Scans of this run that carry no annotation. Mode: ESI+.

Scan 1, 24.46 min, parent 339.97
LARGE (15-100%): 281.256; 322.269; 266.327; 145.840; 262.927. SMALL (0-15%): 285.165; 276.088; 235.276; 279.021; 179.123; 159.038; 202.057; 278.246; 241.151.

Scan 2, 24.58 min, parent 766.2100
LARGE (15-100%): 722.522; 706.444; 641.260; 624.545; 707.520; 721.581. SMALL (0-15%): 642.560; 723.458; 705.612; 509.417; 641.905; 625.658; 603.648; 623.705.

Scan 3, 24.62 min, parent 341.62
LARGE (15-100%): 160.835; 282.753; 268.048; 159.018; 115.070; 225.845; 201.027; 224.112; 208.196. SMALL (0-15%): 324.260; 310.372.

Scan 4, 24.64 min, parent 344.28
LARGE (15-100%): 285.220; 325.224; 311.125; 213.128; 326.014; 256.262; 134.135; 229.190; 276.313. SMALL (0-15%): 301.226; 156.026; 211.964; 270.795; 280.003.

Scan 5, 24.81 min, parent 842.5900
LARGE (15-100%): 783.530; 784.478; 782.712. SMALL (0-15%): 781.713; 659.419; 660.347; 799.527; 800.605; 760.609; 586.376; 759.294; 561.144; 697.448; 658.593.

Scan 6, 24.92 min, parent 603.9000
LARGE (15-100%): 544.453; 543.132; 529.448; 561.115; 545.683; 585.503; 575.491; 499.131; 483.194; 574.553; 586.865. SMALL (0-15%): 305.116; 535.006; 558.363.

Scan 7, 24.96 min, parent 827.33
LARGE (15-100%): 767.547; 768.423; 766.754. SMALL (0-15%): 643.426; 644.445; 765.767; 544.462.

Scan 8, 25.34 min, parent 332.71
LARGE (15-100%): 186.019; 206.116; 207.062; 195.857; 119.134; 261.056; 202.136; 200.120; 156.182; 212.179; 180.181. SMALL (0-15%): 134.933; 144.986; 289.156.

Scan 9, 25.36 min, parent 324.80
LARGE (15-100%): 192.127; 264.975; 255.243; 283.134; 248.736. SMALL (0-15%): 250.896; 193.109; 266.781; 208.228; 112.894.

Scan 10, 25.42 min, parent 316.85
LARGE (15-100%): 202.023; 167.059; 169.998; 258.218; 112.845; 298.209; 198.833; 108.978. SMALL (0-15%): 271.077; 184.147; 186.124; 247.029; 244.012; 156.100.

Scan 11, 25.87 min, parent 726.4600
LARGE (15-100%): 667.425; 666.417; 601.553; 668.509; 699.410; 602.557. SMALL (0-15%): 544.479; 542.724; 543.576; 589.578; 609.954; 623.440; 655.300; 693.925.

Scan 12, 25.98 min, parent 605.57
LARGE (15-100%): 545.283; 546.337; 544.546; 472.884; 547.392; 531.617; 586.565; 473.759; 561.513; 573.601; 493.539; 421.383; 437.394; 470.871.

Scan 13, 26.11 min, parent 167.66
LARGE (15-100%): 108.992; 153.101. SMALL (0-15%): 150.080; 107.045; 123.107; 68.913; 122.130; 91.955; 82.887.

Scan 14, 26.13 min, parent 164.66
LARGE (15-100%): 120.027; 105.043; 60.033; 104.127; 120.986; 60.989. SMALL (0-15%): 138.143; 101.985; 154.826; 146.121.

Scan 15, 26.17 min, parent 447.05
LARGE (15-100%): 418.096; 386.843; 429.430; 427.868; 196.855; 288.336; 374.316; 371.931; 415.359; 319.015; 276.070; 331.091; 271.006; 251.056.

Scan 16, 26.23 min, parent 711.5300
LARGE (15-100%): 653.379; 651.324; 652.387; 669.484; 529.499. SMALL (0-15%): 528.611; 667.471; 679.466; 429.369; 654.348; 678.396; 506.554; 570.893; 430.312.

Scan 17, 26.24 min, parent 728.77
LARGE (15-100%): 669.464; 668.672; 545.486. SMALL (0-15%): 670.395; 699.174; 667.843; 544.659; 523.558; 653.371.

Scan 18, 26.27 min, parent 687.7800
LARGE (15-100%): 627.260; 629.293; 628.299. SMALL (0-15%): 503.545; 505.524; 655.401; 571.688; 569.881; 570.834; 554.906; 598.913; 555.854; 568.923; 596.648.

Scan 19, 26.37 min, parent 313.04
LARGE (15-100%): 294.172; 280.340; 254.182; 200.024; 238.248. SMALL (0-15%): 140.070; 266.138; 194.194; 284.150; 276.206; 234.799; 262.082; 295.218; 191.080.

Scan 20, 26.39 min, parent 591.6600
LARGE (15-100%): 531.310; 532.325; 559.915. SMALL (0-15%): 313.357; 558.305; 529.443; 335.281; 518.303; 533.456; 547.484; 549.120; 530.677; 572.641; 321.362.

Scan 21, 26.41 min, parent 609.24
LARGE (15-100%): 549.247; 492.798; 438.716; 563.308; 352.766; 534.488; 591.256; 579.329; 562.447; 474.837; 551.265; 521.188; 491.043; 577.436.

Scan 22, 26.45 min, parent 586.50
LARGE (15-100%): 525.428; 553.360; 461.376; 568.521; 555.460; 527.453; 528.140; 543.461; 485.376; 542.554; 529.416; 463.297; 359.321; 468.072.

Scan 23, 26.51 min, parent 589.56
LARGE (15-100%): 529.218; 530.371; 531.484; 571.554; 570.528; 545.363; 361.367; 465.426; 556.641; 527.570; 489.568; 532.940; 333.119; 447.194.

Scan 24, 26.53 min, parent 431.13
LARGE (15-100%): 402.172; 403.203; 326.099. SMALL (0-15%): 305.286; 358.217; 340.191; 327.074; 404.291.

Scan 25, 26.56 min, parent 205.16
LARGE (15-100%): 84.889; 144.991. SMALL (0-15%): 59.982; 145.974; 86.001; 146.929.

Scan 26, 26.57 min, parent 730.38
LARGE (15-100%): 670.470; 671.430; 672.443; 546.471; 669.813. SMALL (0-15%): 547.563; 524.478; 631.552; 607.358; 667.907; 447.419; 713.680; 545.354; 697.810.

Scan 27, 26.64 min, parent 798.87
LARGE (15-100%): 739.409; 740.498; 738.408. SMALL (0-15%): 615.279; 755.515; 614.321.

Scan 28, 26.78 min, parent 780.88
LARGE (15-100%): 721.408; 722.447; 597.401. SMALL (0-15%): 598.418.

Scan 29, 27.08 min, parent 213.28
LARGE (15-100%): 195.229; 141.015; 143.064; 134.935; 196.149; 125.099; 167.147; 194.137; 181.038; 153.006; 124.090; 198.183; 72.019. SMALL (0-15%): 139.122.

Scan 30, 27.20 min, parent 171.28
LARGE (15-100%): 153.082; 151.993; 99.889; 110.052; 154.023; 111.072; 139.054; 155.060. SMALL (0-15%): 99.090; 108.007; 114.135; 96.975; 81.959; 101.852.

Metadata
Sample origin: Mus musculus
Acquired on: LTQ FT
Material: trunk tissue section
Dataset: mouse embryo tissue section nanoDESI data dependent collection
